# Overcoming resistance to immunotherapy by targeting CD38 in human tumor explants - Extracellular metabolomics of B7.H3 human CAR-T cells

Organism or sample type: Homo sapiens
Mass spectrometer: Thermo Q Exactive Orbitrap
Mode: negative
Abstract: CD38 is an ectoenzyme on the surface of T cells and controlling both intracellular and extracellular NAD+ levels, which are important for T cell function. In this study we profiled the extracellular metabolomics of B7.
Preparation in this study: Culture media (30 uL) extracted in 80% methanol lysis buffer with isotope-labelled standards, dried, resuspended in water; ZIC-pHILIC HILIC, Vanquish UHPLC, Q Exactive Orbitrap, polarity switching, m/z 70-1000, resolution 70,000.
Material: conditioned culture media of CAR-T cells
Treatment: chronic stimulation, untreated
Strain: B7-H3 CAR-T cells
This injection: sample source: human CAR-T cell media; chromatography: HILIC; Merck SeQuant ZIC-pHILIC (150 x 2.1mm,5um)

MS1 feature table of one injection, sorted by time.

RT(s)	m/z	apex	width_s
132	132.056	4.2e5	10
132	236.038	4.1e5	6
132	163.062	4.0e5	7
132	240.583	4.0e5	3
132	225.617	3.9e5	5
132	129.048	3.7e5	12
132	383.192	3.7e5	3
132	390.123	3.6e5	7
132	163.076	3.6e5	6
132	548.146	3.5e5	5
132	477.118	3.4e5	7
132	213.077	3.3e5	5
132	178.051	3.2e5	8
132	361.223	2.8e5	6
132	329.124	2.7e5	6
133	236.092	1.5e6	7
133	106.041	9.9e5	5
133	588.177	4.8e5	15
133	121.052	3.9e5	10
133	230.639	3.5e5	6
133	79.957	3.2e5	13
133	462.285	3.1e5	6
133	474.077	2.9e5	7
133	467.654	2.7e5	7
134	149.060	8.1e5	21
134	151.984	3.3e5	7
136	202.108	2.7e6	29
136	129.050	8.5e5	7
137	391.081	1.0e6	9
137	135.051	4.7e5	8
138	226.017	2.1e6	9
138	207.012	1.1e6	14
138	107.036	9.3e5	13
138	138.056	6.6e5	12
139	129.059	7.5e5	18
139	129.062	3.4e5	20
139	336.976	2.9e5	23
140	136.053	4.1e5	21
140	229.022	3.4e5	24
141	475.110	2.4e6	20
141	144.045	1.2e6	10
141	259.033	6.1e5	24
141	145.014	5.1e5	15
141	253.046	3.2e5	21
141	411.016	2.6e5	24
143	151.051	2.0e6	24
143	107.061	1.6e6	25
143	116.928	5.7e5	59
143	133.040	3.7e5	23
143	137.108	2.6e5	16
144	191.082	3.4e5	16
146	112.985	2.0e6	12
146	176.071	1.5e6	28
146	167.119	1.3e6	15
146	123.045	6.1e5	12
146	139.051	6.1e5	15
146	152.035	5.3e5	18
146	122.024	3.9e5	50
146	115.003	3.6e5	12
146	128.071	3.5e5	23
148	125.024	2.5e6	10
148	149.035	2.2e6	25
148	212.092	5.4e5	16
148	167.046	4.9e5	25
148	135.061	4.4e5	23
149	199.007	1.8e6	15
149	174.056	1.6e6	12
149	160.897	6.7e5	12
149	182.082	4.3e5	31
149	137.024	3.4e5	15
149	135.052	3.3e5	13
151	118.904	1.9e6	10
151	116.907	1.8e6	12
151	149.001	1.6e6	10
151	228.033	7.1e5	20
151	162.894	6.8e5	9
151	120.901	6.3e5	9
151	184.097	4.6e5	29
151	135.051	3.9e5	20
151	184.025	3.8e5	21
152	151.040	3.1e5	28
152	227.997	2.8e5	13
153	113.024	4.8e5	14
155	171.012	2.4e6	13
155	92.021	5.8e5	10
155	136.053	3.1e5	5
156	241.072	6.7e5	19
156	74.991	5.7e5	10
156	93.001	3.5e5	9
156	169.014	3.3e5	12
156	138.019	2.9e5	29
158	232.924	8.0e5	5
158	239.019	5.6e5	15
158	206.082	4.7e5	29
158	172.098	3.4e5	31
158	173.957	2.9e5	5
159	187.024	2.9e5	13
160	311.040	4.0e5	31
161	194.905	7.8e5	54
162	83.014	5.0e5	12
162	366.032	2.9e5	20
163	129.019	1.8e6	20
163	131.071	1.2e6	22
163	100.985	1.1e6	46
163	74.025	8.7e5	27
163	165.055	7.6e5	19
163	197.009	2.7e5	13
165	393.041	3.7e5	16
166	154.998	9.3e5	10
166	385.140	3.1e5	16
166	169.062	2.7e5	17
167	321.091	5.1e5	24
167	214.048	4.4e5	23
167	209.093	4.1e5	15
168	139.007	2.1e6	9
168	217.035	5.1e5	16
169	154.051	1.7e6	21
169	109.040	7.4e5	21
169	84.009	4.6e5	25
169	80.965	4.1e5	187
169	127.040	3.7e5	13
170	128.035	1.7e6	7
170	134.061	1.2e6	6
170	258.920	5.1e5	130
170	241.119	3.3e5	31
172	226.017	2.4e6	10
172	242.012	1.5e6	12
172	220.064	7.5e5	24
172	454.089	3.6e5	19
173	105.019	8.1e5	12
173	151.984	2.8e5	20
174	128.035	2.5e6	5
174	158.082	2.2e6	25
174	144.030	6.3e5	16
174	198.954	5.6e5	156
174	194.049	3.8e5	19
175	109.029	8.1e5	13
175	136.040	2.8e5	30
175	185.045	2.7e5	27
177	100.040	1.2e6	9
177	247.045	3.1e5	16
177	203.083	3.1e5	15
177	116.035	3.0e5	14
178	209.045	8.7e5	18
178	181.061	7.9e5	18
178	153.067	7.2e5	24
178	156.066	5.8e5	24
178	223.072	5.2e5	28
178	83.991	4.4e5	16
178	137.035	4.1e5	24
178	225.051	4.0e5	17
178	345.145	3.6e5	33
180	123.056	2.0e6	20
180	188.092	9.8e5	21
180	200.032	7.4e5	17
180	128.017	5.5e5	21
180	91.055	3.5e5	15
181	125.035	1.2e6	18
181	209.056	6.6e5	38
181	241.082	4.2e5	16
181	297.025	2.8e5	12
182	144.045	7.8e5	17
182	190.054	5.5e5	14
182	172.025	4.7e5	13
182	293.106	3.9e5	20
182	258.007	3.8e5	12
182	203.001	3.8e5	13
182	249.087	3.2e5	20
182	247.028	3.0e5	12
182	257.077	2.9e5	15
182	179.047	2.7e5	13
182	149.035	2.7e5	16
183	423.122	2.3e6	32
183	165.019	3.4e5	102
183	218.049	2.9e5	15
184	357.060	4.7e5	17
185	165.078	6.2e5	9
185	186.040	4.1e5	15
187	188.035	1.1e6	16
187	777.182	7.5e5	14
187	161.045	4.9e5	25
187	526.185	3.6e5	43
187	178.044	3.3e5	15
188	107.036	1.2e6	6
188	132.056	7.4e5	6
188	122.036	6.3e5	5
188	145.052	6.2e5	6
188	148.051	5.5e5	6
188	88.264	5.4e5	7
188	131.035	4.5e5	5
188	134.036	4.4e5	5
188	118.041	4.4e5	5
188	163.062	4.2e5	8
188	171.067	3.9e5	5
188	136.051	3.8e5	6
188	153.022	3.7e5	6
188	159.067	3.4e5	8
188	157.051	3.0e5	9
188	150.067	2.7e5	6
189	356.057	8.1e5	14
